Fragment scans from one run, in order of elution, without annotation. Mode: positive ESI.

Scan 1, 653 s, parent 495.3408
89.0598 5
121.0669 6
133.0850 8
318.7949 12
319.7992 6
363.7861 7
381.8044 12
408.7909 5
426.8051 5
493.3141 100

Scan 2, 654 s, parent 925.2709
223.0639 18
299.0619 26
355.0707 100
356.0711 36
357.0680 21
359.0284 26
371.1008 50
372.1015 16
429.0894 37
430.0886 16

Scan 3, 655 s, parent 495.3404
133.0843 5
253.0445 6
318.7886 14
336.8054 17
354.8124 5
363.7845 5
365.1654 4
408.7885 9
437.1995 5
493.3112 100

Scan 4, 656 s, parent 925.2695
223.0639 19
299.0624 27
355.0700 100
356.0704 35
357.0680 22
359.0291 30
371.1012 48
429.0888 35
430.0895 16
445.1196 15

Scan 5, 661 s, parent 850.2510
223.0663 19
281.0538 14
285.0111 17
299.0641 40
341.0152 14
355.0700 100
356.0736 30
359.0260 23
371.1025 43
429.0876 26

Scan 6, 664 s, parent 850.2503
223.0653 23
281.0499 10
299.0617 27
355.0708 100
356.0697 21
357.0694 17
359.0325 25
371.1015 37
373.0930 12
429.0878 21

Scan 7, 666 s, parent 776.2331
223.0648 31
281.0508 19
285.0166 16
297.0855 16
299.0608 28
355.0702 100
356.0720 31
359.0268 32
371.1017 39
429.0880 30

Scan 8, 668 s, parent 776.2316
223.0635 28
281.0523 34
299.0632 37
300.0623 22
355.0694 100
356.0704 51
357.0675 37
359.0290 54
371.1019 48
429.0901 34

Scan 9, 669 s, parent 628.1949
223.0645 36
225.0453 22
281.0500 19
285.0099 33
299.0618 35
355.0706 100
356.0692 33
371.1025 21
625.3914 33
626.3949 21

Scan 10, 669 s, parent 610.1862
149.0463 10
167.0572 14
221.0859 22
239.0968 19
281.0507 10
285.0078 27
299.0614 29
355.0711 100
356.0686 24
400.9840 11

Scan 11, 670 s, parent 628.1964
223.0636 64
225.0441 22
285.0099 40
299.0629 48
355.0697 100
356.0710 32
359.0292 31
371.1003 36
625.3970 45
626.3928 21

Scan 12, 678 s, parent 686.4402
496.2667 2
497.2741 5
498.2745 3
552.3331 2
553.3403 3
554.3353 3
609.3975 3
610.4028 8
666.4656 5
686.4393 100

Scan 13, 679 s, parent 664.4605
133.0863 12
277.2167 15
439.2040 29
495.2664 100
496.2697 31
551.3288 68
552.3326 24
607.3908 40
608.3948 17
664.4593 12

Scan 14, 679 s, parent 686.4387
496.2667 1
497.2720 2
498.2769 3
552.3346 1
553.3374 3
554.3364 4
609.3965 2
610.4013 5
666.4650 3
686.4391 100

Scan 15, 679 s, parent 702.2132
223.0650 40
281.0515 22
285.0097 21
299.0620 55
341.0191 25
355.0698 100
356.0700 39
357.0702 23
359.0306 29
371.1049 20

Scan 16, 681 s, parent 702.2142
223.0644 44
225.0443 18
285.0090 38
297.0819 19
299.0605 34
355.0699 100
356.0706 40
359.0292 34
371.1029 22
429.0837 22

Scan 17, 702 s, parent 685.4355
189.0473 5
316.1884 4
341.0179 4
355.0708 4
553.3379 7
609.3931 7
625.3943 10
626.4024 5
665.4560 6
685.4360 100

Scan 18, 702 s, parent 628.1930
223.0648 15
225.0416 8
285.0103 12
299.0612 18
355.0705 47
356.0762 12
371.0989 11
625.3313 8
625.3916 100
626.3946 40

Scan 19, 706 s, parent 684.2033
239.0947 49
285.0103 33
299.0636 37
355.0692 45
359.0286 100
429.0880 85
495.2682 48
496.2704 43
552.3303 32
608.3963 35

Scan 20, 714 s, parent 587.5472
166.0897 5
171.9982 4
216.9233 14
226.9512 6
343.2182 4
437.1895 11
438.2035 4
519.2669 5
585.5292 4
587.5471 100

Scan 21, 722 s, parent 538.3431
80.9487 7
133.0847 6
216.9241 11
281.2955 9
282.2791 63
283.2817 15
284.2860 5
299.3042 15
311.2962 7
538.3428 100

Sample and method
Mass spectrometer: maXis
This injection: run type: blank; method: C18 RP-UHPLC, Bruker maXis Impact
Dataset: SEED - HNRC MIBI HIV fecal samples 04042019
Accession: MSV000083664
